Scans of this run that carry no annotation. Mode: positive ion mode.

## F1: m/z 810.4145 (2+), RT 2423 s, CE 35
peak 666.1411 15
peak 679.7759 20
peak 680.4725 49
peak 723.0954 11
peak 736.7332 100
peak 737.4583 26
peak 788.5666 16
peak 801.8072 27
peak 802.4789 36
peak 1066.3979 8
peak 1164.4312 15
peak 1165.4810 18
peak 1221.5315 8
peak 1222.5518 8

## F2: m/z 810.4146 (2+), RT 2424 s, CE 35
peak 666.0682 19
peak 679.8457 50
peak 680.5760 39
peak 722.6525 18
peak 736.3694 100
peak 737.0565 89
peak 787.9344 15
peak 788.5947 16
peak 793.1277 10
peak 801.9576 16
peak 1065.4567 14
peak 1164.4701 31
peak 1165.5172 18
peak 1221.5172 13

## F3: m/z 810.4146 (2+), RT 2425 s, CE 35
peak 666.3693 20
peak 679.8668 17
peak 680.4775 49
peak 722.7566 17
peak 736.7334 100
peak 737.5550 23
peak 788.2127 14
peak 801.7746 17
peak 802.4578 41
peak 1066.4407 8
peak 1164.4656 14
peak 1165.5038 21
peak 1221.5588 6
peak 1222.5989 8

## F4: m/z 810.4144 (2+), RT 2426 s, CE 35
peak 666.0991 12
peak 680.0691 47
peak 681.0172 10
peak 722.6588 14
peak 736.6206 100
peak 737.5845 18
peak 787.8534 9
peak 788.5499 9
peak 793.6536 5
peak 802.2166 10
peak 1065.4323 7
peak 1164.4403 17
peak 1165.5073 12
peak 1221.4985 7

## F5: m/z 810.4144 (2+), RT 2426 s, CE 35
peak 666.0427 13
peak 680.0261 50
peak 681.0670 12
peak 722.6516 11
peak 736.6087 100
peak 737.5732 24
peak 788.0923 14
peak 801.7491 26
peak 802.4990 11
peak 1065.4351 9
peak 1164.4510 18
peak 1165.5134 11
peak 1166.5321 5
peak 1221.4342 7

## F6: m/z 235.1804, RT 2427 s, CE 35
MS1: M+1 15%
peak 86.0769 100
peak 87.0391 56
peak 166.0547 13

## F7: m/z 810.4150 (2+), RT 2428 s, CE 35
peak 665.7925 12
peak 679.8160 44
peak 680.4868 55
peak 722.6210 19
peak 736.2921 92
peak 737.0566 100
peak 787.9450 19
peak 788.7226 11
peak 801.7248 21
peak 1065.4634 11
peak 1164.5104 31
peak 1165.4745 19
peak 1221.4219 13
peak 1222.5334 10

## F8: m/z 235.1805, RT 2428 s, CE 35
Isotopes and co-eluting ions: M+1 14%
peak 86.0455 100
peak 87.0655 54
peak 166.0896 13

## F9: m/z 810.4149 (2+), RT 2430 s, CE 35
peak 666.0499 12
peak 679.7696 26
peak 680.5148 27
peak 722.6617 15
peak 736.5480 100
peak 737.5078 19
peak 787.8450 10
peak 788.5607 10
peak 793.4529 7
peak 801.9092 15
peak 1065.3804 9
peak 1164.4779 21
peak 1165.5276 12
peak 1221.5469 7

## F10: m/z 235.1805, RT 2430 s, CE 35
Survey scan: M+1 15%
peak 86.0495 100
peak 87.0787 58
peak 166.1071 14

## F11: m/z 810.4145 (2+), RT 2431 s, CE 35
peak 666.1188 12
peak 679.8453 28
peak 680.4954 28
peak 722.6146 13
peak 736.5732 100
peak 737.5253 23
peak 788.0366 17
peak 793.1373 5
peak 801.6982 12
peak 1065.4218 7
peak 1164.3983 18
peak 1165.4768 12
peak 1221.5138 7
peak 1222.5420 6

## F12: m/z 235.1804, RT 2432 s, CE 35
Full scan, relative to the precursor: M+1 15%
peak 86.0537 100
peak 87.0505 54
peak 166.0430 14

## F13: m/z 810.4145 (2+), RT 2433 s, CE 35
peak 665.8669 9
peak 680.0422 53
peak 681.0674 10
peak 722.6633 12
peak 736.6097 100
peak 737.6014 16
peak 787.8052 8
peak 788.6127 8
peak 793.7717 6
peak 801.7083 15
peak 1065.4226 9
peak 1164.4387 19
peak 1165.4851 11
peak 1221.4927 7

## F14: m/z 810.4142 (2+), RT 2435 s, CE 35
peak 666.0839 19
peak 679.8669 50
peak 680.6923 48
peak 722.6421 16
peak 736.3045 89
peak 737.0801 100
peak 788.1391 24
peak 793.2696 11
peak 802.0600 15
peak 1065.3723 10
peak 1164.4236 29
peak 1165.5076 17
peak 1221.4846 12
peak 1222.5286 10

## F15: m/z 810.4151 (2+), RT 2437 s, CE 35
peak 665.8542 14
peak 666.6175 13
peak 680.0845 87
peak 681.1653 16
peak 722.6422 23
peak 736.3517 100
peak 737.1144 90
peak 788.0673 29
peak 793.7423 12
peak 801.8486 24
peak 1065.4980 12
peak 1164.4717 32
peak 1165.4739 19
peak 1221.5431 14

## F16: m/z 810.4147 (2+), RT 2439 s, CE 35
peak 666.0653 16
peak 679.7983 39
peak 680.4258 34
peak 681.0640 11
peak 722.5741 17
peak 727.7723 8
peak 736.3223 68
peak 737.1762 100
peak 788.0887 16
peak 801.7485 21
peak 1065.3877 11
peak 1164.4646 25
peak 1165.4741 15
peak 1221.5039 10

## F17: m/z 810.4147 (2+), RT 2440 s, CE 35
peak 666.0997 16
peak 679.7618 30
peak 680.5587 32
peak 722.6027 14
peak 736.5549 100
peak 737.5198 20
peak 787.8307 7
peak 788.4885 10
peak 793.4329 9
peak 801.9977 9
peak 1065.4290 7
peak 1164.4528 20
peak 1165.5190 13
peak 1221.5790 8

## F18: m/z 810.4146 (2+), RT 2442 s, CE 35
peak 665.8365 11
peak 666.5711 12
peak 679.8338 46
peak 680.5538 43
peak 722.5916 20
peak 736.3839 100
peak 737.1191 90
peak 788.1234 25
peak 801.7343 19
peak 1065.4465 14
peak 1164.4567 31
peak 1165.5485 20
peak 1221.4905 11
peak 1222.5833 8

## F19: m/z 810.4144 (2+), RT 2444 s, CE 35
peak 666.0988 24
peak 679.8276 56
peak 680.5569 49
peak 722.6756 26
peak 736.2897 100
peak 736.9209 77
peak 737.5598 30
peak 788.1021 26
peak 801.7681 19
peak 1065.4640 13
peak 1164.4282 33
peak 1165.4974 18
peak 1221.5126 15
peak 1222.5171 11

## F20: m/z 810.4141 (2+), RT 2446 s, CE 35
peak 666.1467 25
peak 679.8856 55
peak 680.5247 50
peak 722.6044 24
peak 736.3874 100
peak 737.1223 84
peak 788.0367 23
peak 789.0980 8
peak 802.0432 17
peak 1065.4404 14
peak 1164.4012 31
peak 1165.5059 19
peak 1221.4573 12
peak 1222.5334 9

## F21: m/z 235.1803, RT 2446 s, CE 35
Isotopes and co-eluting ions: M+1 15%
peak 86.0502 100
peak 87.0790 53
peak 166.1458 11

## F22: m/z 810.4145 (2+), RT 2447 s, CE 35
peak 666.0538 22
peak 680.0557 90
peak 681.0361 20
peak 722.3613 18
peak 723.0914 19
peak 736.3320 100
peak 737.0943 99
peak 788.3154 30
peak 802.1313 15
peak 1065.4626 16
peak 1164.4576 35
peak 1165.4761 21
peak 1221.4342 13
peak 1222.4763 12

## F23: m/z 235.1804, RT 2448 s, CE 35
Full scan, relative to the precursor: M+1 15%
peak 86.0893 100
peak 87.0602 57
peak 166.0756 13

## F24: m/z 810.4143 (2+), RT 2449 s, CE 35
peak 666.0504 13
peak 680.0436 53
peak 681.0544 9
peak 722.6431 13
peak 736.5723 100
peak 737.5699 23
peak 787.8291 9
peak 788.5264 7
peak 793.0508 5
peak 802.0222 11
peak 1065.4122 8
peak 1164.4535 19
peak 1165.4814 12
peak 1221.5048 8

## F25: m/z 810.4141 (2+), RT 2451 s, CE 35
peak 666.0859 22
peak 679.8194 48
peak 680.4852 50
peak 723.1274 12
peak 736.3887 100
peak 737.1451 86
peak 787.7897 13
peak 788.5090 14
peak 793.3573 9
peak 801.7093 21
peak 1065.4658 13
peak 1164.5054 29
peak 1165.4695 17
peak 1221.5586 10

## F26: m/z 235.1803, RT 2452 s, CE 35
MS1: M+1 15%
peak 86.0267 100
peak 87.0609 59
peak 166.0823 13

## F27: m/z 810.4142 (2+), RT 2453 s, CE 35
peak 666.1063 15
peak 680.0908 50
peak 681.1024 9
peak 722.6255 14
peak 736.5607 100
peak 737.5099 22
peak 788.1057 12
peak 793.0538 5
peak 801.7466 11
peak 1065.4232 7
peak 1164.4534 19
peak 1165.5430 11
peak 1221.4304 7
peak 1222.4845 7

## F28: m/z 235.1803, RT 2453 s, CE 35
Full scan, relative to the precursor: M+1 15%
peak 86.0903 100
peak 87.0540 54
peak 166.1120 15

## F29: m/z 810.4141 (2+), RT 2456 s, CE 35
peak 666.1097 13
peak 680.0579 56
peak 681.0333 13
peak 722.6670 15
peak 736.5942 100
peak 737.5608 16
peak 787.7802 9
peak 788.5451 10
peak 793.0931 7
peak 801.7192 13
peak 1065.4060 9
peak 1164.4399 22
peak 1165.5100 12
peak 1221.4596 9

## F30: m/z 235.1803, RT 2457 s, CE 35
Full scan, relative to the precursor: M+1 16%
peak 86.0716 100
peak 87.1212 6

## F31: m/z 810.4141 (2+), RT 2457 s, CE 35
peak 665.9398 16
peak 666.5624 10
peak 679.9025 58
peak 680.5564 48
peak 722.6319 23
peak 736.2894 100
peak 736.9240 84
peak 737.6072 38
peak 788.0834 29
peak 802.0643 45
peak 1065.4126 13
peak 1164.4301 36
peak 1165.5037 20
peak 1221.4882 16

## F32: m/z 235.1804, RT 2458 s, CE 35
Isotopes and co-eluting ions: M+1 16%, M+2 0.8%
peak 86.0456 100
peak 87.0911 6

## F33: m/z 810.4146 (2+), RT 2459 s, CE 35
peak 666.1006 12
peak 679.7753 25
peak 680.4205 20
peak 681.0867 10
peak 722.6413 12
peak 736.6075 100
peak 737.5750 17
peak 787.8493 10
peak 788.5784 9
peak 801.9285 27
peak 1065.4205 8
peak 1164.4092 18
peak 1165.4976 10
peak 1221.4991 7

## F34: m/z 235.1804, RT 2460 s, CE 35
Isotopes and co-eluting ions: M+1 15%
peak 86.0444 100
peak 87.1149 6

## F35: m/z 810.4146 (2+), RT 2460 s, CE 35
peak 666.0474 20
peak 679.8372 47
peak 680.4721 53
peak 722.6730 23
peak 736.3975 97
peak 737.0806 100
peak 738.0984 12
peak 788.1019 21
peak 793.1697 11
peak 802.0034 51
peak 1065.4368 13
peak 1164.4043 34
peak 1165.4937 19
peak 1221.5447 13

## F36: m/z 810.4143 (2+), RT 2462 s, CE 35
peak 666.1570 11
peak 680.0377 51
peak 680.9342 13
peak 722.6658 14
peak 736.5389 100
peak 737.5310 20
peak 787.8751 11
peak 788.4961 7
peak 793.1767 5
peak 801.6980 15
peak 1065.3954 9
peak 1164.4971 18
peak 1165.4797 13
peak 1221.4518 8

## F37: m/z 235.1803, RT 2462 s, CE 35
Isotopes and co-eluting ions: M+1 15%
peak 86.0550 100
peak 87.1042 6

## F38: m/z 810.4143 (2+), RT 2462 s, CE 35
peak 666.0221 12
peak 679.7751 29
peak 680.5446 29
peak 722.6857 13
peak 736.5703 100
peak 737.5043 23
peak 788.1331 15
peak 793.2335 6
peak 801.4553 6
peak 802.0887 24
peak 1065.3928 7
peak 1164.4595 19
peak 1165.5137 11
peak 1221.4265 6

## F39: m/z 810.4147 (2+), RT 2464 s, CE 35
peak 665.8348 7
peak 666.5970 7
peak 679.8860 33
peak 680.6255 30
peak 722.3672 7
peak 723.0030 6
peak 736.6396 100
peak 737.5685 13
peak 788.0778 14
peak 801.7330 9
peak 1065.4370 7
peak 1164.4895 19
peak 1165.5316 11
peak 1221.4606 8

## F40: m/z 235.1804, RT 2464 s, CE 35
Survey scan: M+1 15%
peak 86.0417 100
peak 87.0886 6

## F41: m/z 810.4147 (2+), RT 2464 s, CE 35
peak 666.1656 25
peak 680.0685 79
peak 681.0328 19
peak 722.4237 9
peak 723.2521 15
peak 736.4190 100
peak 737.0533 94
peak 787.8709 14
peak 788.6329 14
peak 801.7619 40
peak 1065.4221 14
peak 1164.5811 28
peak 1165.5256 17
peak 1221.5380 11

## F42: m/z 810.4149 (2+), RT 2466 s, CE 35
peak 666.5368 8
peak 680.0366 46
peak 681.0530 8
peak 722.3757 6
peak 723.0386 10
peak 736.5425 100
peak 737.6103 16
peak 787.8628 10
peak 788.5801 8
peak 801.7800 15
peak 1065.4355 8
peak 1164.4731 16
peak 1165.5193 13
peak 1221.4636 6

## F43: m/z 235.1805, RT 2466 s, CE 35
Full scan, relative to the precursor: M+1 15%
peak 86.0440 100
peak 87.0649 5

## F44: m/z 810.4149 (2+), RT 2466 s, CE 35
peak 666.1110 18
peak 680.0830 81
peak 680.9171 14
peak 681.6948 7
peak 722.6980 22
peak 736.4009 99
peak 737.1241 100
peak 788.1089 28
peak 802.0207 39
peak 1065.4470 13
peak 1164.4381 32
peak 1165.4949 19
peak 1221.5140 13
peak 1222.4681 8

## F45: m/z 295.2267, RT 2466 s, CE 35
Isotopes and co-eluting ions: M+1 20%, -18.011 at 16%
peak 277.1838 100

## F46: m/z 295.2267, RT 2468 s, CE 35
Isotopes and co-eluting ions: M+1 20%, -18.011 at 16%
peak 277.1706 100

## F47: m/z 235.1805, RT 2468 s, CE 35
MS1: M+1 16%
peak 86.0540 100
peak 87.0470 6

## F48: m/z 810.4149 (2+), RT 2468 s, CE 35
peak 666.5301 17
peak 679.8173 19
peak 680.4977 54
peak 722.8278 18
peak 736.3380 28
peak 737.0464 100
peak 738.0290 7
peak 788.4446 19
peak 801.8062 19
peak 802.4659 51
peak 1164.4736 13
peak 1165.4542 22
peak 1166.4951 8
peak 1222.5131 11

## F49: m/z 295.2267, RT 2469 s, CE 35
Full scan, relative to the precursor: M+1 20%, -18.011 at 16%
peak 277.1787 100
peak 278.3142 4

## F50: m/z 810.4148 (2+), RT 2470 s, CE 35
peak 666.0913 15
peak 679.8364 29
peak 680.4697 33
peak 722.3918 6
peak 723.0785 8
peak 736.5756 100
peak 737.4337 20
peak 787.8829 9
peak 788.6034 10
peak 801.7823 13
peak 1065.4341 8
peak 1164.4812 21
peak 1165.5425 12
peak 1221.4261 9

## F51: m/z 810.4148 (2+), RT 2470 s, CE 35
peak 666.1890 21
peak 680.1407 72
peak 681.0536 14
peak 723.1334 17
peak 736.4439 62
peak 737.1392 100
peak 788.4307 29
peak 801.8293 33
peak 802.4348 45
peak 1065.4130 9
peak 1164.4363 17
peak 1165.4795 24
peak 1221.5608 8
peak 1222.5454 9

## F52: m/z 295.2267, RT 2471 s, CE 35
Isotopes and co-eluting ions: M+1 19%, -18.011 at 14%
peak 277.1856 100
peak 278.1770 6

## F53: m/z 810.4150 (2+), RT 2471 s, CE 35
peak 666.0883 20
peak 679.8697 52
peak 680.5659 44
peak 722.3766 12
peak 723.1198 13
peak 736.4062 100
peak 737.0935 91
peak 787.8550 15
peak 788.5793 14
peak 801.8839 20
peak 1065.4141 13
peak 1164.4016 28
peak 1165.4924 19
peak 1221.5615 13

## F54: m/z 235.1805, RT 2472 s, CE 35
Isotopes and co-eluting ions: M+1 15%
peak 86.0597 100
peak 87.0913 7

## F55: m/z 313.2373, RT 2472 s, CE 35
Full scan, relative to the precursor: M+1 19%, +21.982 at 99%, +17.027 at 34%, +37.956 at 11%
peak 277.2375 4
peak 295.1393 100

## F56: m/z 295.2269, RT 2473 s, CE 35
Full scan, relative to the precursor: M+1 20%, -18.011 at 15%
peak 277.1794 100
peak 278.1663 6

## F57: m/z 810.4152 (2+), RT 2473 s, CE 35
peak 665.7870 9
peak 666.5485 13
peak 679.8342 47
peak 680.5641 40
peak 722.5478 19
peak 736.3309 100
peak 737.1404 87
peak 788.1022 22
peak 793.2115 10
peak 801.8495 22
peak 1065.4677 12
peak 1164.4047 29
peak 1165.4764 20
peak 1221.5720 13

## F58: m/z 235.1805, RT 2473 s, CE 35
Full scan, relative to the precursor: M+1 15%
peak 86.0313 100
peak 87.1287 7

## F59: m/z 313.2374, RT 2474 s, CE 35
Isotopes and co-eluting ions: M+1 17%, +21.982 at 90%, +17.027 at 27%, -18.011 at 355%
peak 257.2371 7
peak 277.2090 5
peak 295.0523 100

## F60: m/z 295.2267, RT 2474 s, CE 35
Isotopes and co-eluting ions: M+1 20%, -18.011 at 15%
peak 277.2211 100

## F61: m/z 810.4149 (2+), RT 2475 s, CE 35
peak 665.8304 7
peak 666.4763 8
peak 679.8475 31
peak 680.6171 28
peak 722.6822 13
peak 736.5798 100
peak 737.5423 19
peak 788.0936 15
peak 793.2980 7
peak 801.7056 11
peak 1065.4592 8
peak 1164.4629 21
peak 1165.4813 12
peak 1221.5173 7

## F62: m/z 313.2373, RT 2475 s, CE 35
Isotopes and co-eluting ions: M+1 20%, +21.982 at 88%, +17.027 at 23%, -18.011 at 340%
peak 277.2182 5
peak 284.0411 6
peak 295.0847 100

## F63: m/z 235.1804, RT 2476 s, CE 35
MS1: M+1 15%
peak 86.0794 100
peak 87.0652 53
peak 166.0630 14

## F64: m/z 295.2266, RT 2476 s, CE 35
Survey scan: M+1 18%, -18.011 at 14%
peak 277.1707 100
peak 278.2248 4

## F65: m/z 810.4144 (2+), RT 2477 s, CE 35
peak 666.0544 13
peak 680.0550 43
peak 681.0446 11
peak 722.5342 14
peak 736.5268 100
peak 737.5538 20
peak 787.7476 9
peak 788.5084 11
peak 801.7557 13
peak 1065.4019 8
peak 1066.3258 5
peak 1164.4792 20
peak 1165.5242 14
peak 1221.4915 8

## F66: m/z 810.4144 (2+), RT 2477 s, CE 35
peak 666.4301 21
peak 680.1607 60
peak 681.0403 21
peak 722.7857 14
peak 736.7881 100
peak 737.5162 34
peak 788.4136 10
peak 789.1064 10
peak 801.8763 23
peak 802.5272 49
peak 1066.3760 11
peak 1164.4778 14
peak 1165.4414 21
peak 1222.5603 13

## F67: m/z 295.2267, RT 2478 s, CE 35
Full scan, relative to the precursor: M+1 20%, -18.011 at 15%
peak 277.1824 100
peak 278.1547 5

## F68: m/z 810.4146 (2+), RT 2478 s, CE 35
peak 666.1680 16
peak 680.0424 53
peak 681.0125 12
peak 722.6987 15
peak 736.6013 100
peak 737.6146 17
peak 787.8664 10
peak 788.5239 8
peak 793.6511 6
peak 802.1485 14
peak 1065.4086 8
peak 1164.4485 21
peak 1165.4753 13
peak 1221.5474 8

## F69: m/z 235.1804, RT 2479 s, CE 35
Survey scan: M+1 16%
peak 86.0670 100
peak 87.0825 6

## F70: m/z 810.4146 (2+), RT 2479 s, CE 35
peak 666.1131 13
peak 680.1238 51
peak 681.0320 11
peak 722.6956 13
peak 736.6577 100
peak 737.5190 19
peak 788.5488 13
peak 801.8310 29
peak 802.4378 32
peak 1065.4059 8
peak 1066.4308 7
peak 1164.4670 16
peak 1165.5460 15
peak 1222.5376 8

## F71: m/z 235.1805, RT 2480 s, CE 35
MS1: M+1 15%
peak 86.0308 100
peak 87.1545 6

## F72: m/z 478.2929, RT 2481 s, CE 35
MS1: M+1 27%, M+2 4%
peak 337.2965 76
peak 416.9801 4
peak 460.1260 100

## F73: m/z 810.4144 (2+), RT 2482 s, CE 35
peak 665.8371 12
peak 666.6685 13
peak 679.8872 39
peak 680.5543 41
peak 722.4526 11
peak 736.4544 100
peak 737.1026 62
peak 788.1230 23
peak 793.2213 9
peak 801.8486 16
peak 1065.4746 11
peak 1164.5099 29
peak 1165.5420 15
peak 1221.5199 11

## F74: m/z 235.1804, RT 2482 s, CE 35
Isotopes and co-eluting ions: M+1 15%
peak 86.0413 100
peak 87.1404 5

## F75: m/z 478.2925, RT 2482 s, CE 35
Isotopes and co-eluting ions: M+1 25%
peak 263.2368 4
peak 337.3164 77
peak 338.3589 7
peak 417.1180 5
peak 460.1271 100
peak 461.2410 10

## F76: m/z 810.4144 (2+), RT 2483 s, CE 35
peak 666.1609 18
peak 679.7518 18
peak 680.4913 62
peak 722.7579 21
peak 736.3354 42
peak 737.0628 100
peak 788.2332 14
peak 788.9308 10
peak 801.8018 33
peak 802.4565 36
peak 1065.3804 8
peak 1164.4218 18
peak 1165.4966 24
peak 1222.5475 9

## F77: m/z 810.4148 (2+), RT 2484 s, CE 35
peak 666.0534 14
peak 680.0594 49
peak 681.0387 11
peak 722.2930 7
peak 723.1325 8
peak 736.6054 100
peak 737.5556 18
peak 788.1121 16
peak 793.1376 7
peak 801.7842 13
peak 1065.3835 7
peak 1164.4114 18
peak 1165.5231 10
peak 1221.5890 7

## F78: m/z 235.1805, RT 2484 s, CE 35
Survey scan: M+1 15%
peak 86.0642 100
peak 87.0451 6

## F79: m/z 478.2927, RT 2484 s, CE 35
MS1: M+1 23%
peak 263.2569 5
peak 337.2379 74
peak 338.3927 6
peak 460.1010 100
peak 461.1460 7

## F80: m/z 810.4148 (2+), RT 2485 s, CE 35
peak 666.1209 19
peak 679.8032 35
peak 680.5565 53
peak 723.0436 15
peak 736.3371 52
peak 737.0233 100
peak 788.1421 20
peak 801.8657 47
peak 802.5324 36
peak 1065.4033 10
peak 1066.4537 9
peak 1164.4375 20
peak 1165.4614 21
peak 1222.4796 9

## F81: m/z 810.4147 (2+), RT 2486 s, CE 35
peak 665.8907 8
peak 666.5429 7
peak 680.1144 48
peak 681.1266 8
peak 722.4338 8
peak 723.1293 7
peak 736.6063 100
peak 737.5992 17
peak 788.0900 15
peak 802.0268 8
peak 1065.3960 7
peak 1164.4454 18
peak 1165.5011 12
peak 1221.4666 7

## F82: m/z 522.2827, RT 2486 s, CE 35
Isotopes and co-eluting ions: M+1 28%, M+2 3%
peak 337.2848 100
peak 504.1175 9

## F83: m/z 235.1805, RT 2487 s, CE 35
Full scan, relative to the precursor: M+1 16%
peak 86.0672 100
peak 87.0226 59
peak 166.0381 14

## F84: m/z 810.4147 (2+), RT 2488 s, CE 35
peak 665.8022 7
peak 666.5604 9
peak 679.7982 25
peak 680.5759 33
peak 722.6268 13
peak 736.6190 100
peak 737.5748 17
peak 788.0995 15
peak 793.5781 6
peak 801.7894 14
peak 1065.4272 7
peak 1164.4670 19
peak 1165.4619 11
peak 1221.5133 8

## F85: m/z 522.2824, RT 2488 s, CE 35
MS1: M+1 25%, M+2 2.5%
peak 337.2734 100
peak 504.0854 12

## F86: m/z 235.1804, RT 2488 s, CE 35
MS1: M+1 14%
peak 86.0627 100
peak 87.0546 54
peak 166.1513 12

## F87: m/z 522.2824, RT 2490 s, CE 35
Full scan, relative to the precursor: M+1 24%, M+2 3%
peak 337.2917 100
peak 504.1078 10

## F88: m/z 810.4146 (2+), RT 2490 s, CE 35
peak 666.0763 24
peak 680.0880 91
peak 681.2264 11
peak 722.7374 25
peak 736.3610 100
peak 737.1777 91
peak 788.1127 23
peak 793.7271 9
peak 801.7963 23
peak 1065.4792 12
peak 1164.3843 33
peak 1165.4713 18
peak 1221.5565 11
peak 1222.4583 9

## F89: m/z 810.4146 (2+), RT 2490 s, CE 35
peak 666.5577 12
peak 680.3603 66
peak 722.7729 14
peak 736.3551 23
peak 737.0728 100
peak 788.2750 13
peak 802.2199 49
peak 802.9868 7
peak 1065.4587 6
peak 1164.4172 12
peak 1165.4895 19
peak 1166.4961 7
peak 1221.5613 6
peak 1222.6307 10

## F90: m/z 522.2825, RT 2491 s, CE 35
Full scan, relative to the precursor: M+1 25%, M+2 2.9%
peak 337.2710 100
peak 504.0677 11

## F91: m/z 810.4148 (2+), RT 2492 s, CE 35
peak 666.1310 21
peak 680.0906 87
peak 681.0633 13
peak 722.3699 10
peak 723.1862 13
peak 736.3917 100
peak 737.0427 79
peak 788.0773 21
peak 793.1871 8
peak 801.7702 17
peak 1065.4541 13
peak 1164.4963 29
peak 1165.5040 19
peak 1221.5532 11

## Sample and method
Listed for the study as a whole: Jatropha curcas, blank sample
Instrument: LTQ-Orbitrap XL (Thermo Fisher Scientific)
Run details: isolate: KDRI2022_SE15_JC0002; dev stage: stage 2; tissue: fruit; organism: Jatropha curcas
Project: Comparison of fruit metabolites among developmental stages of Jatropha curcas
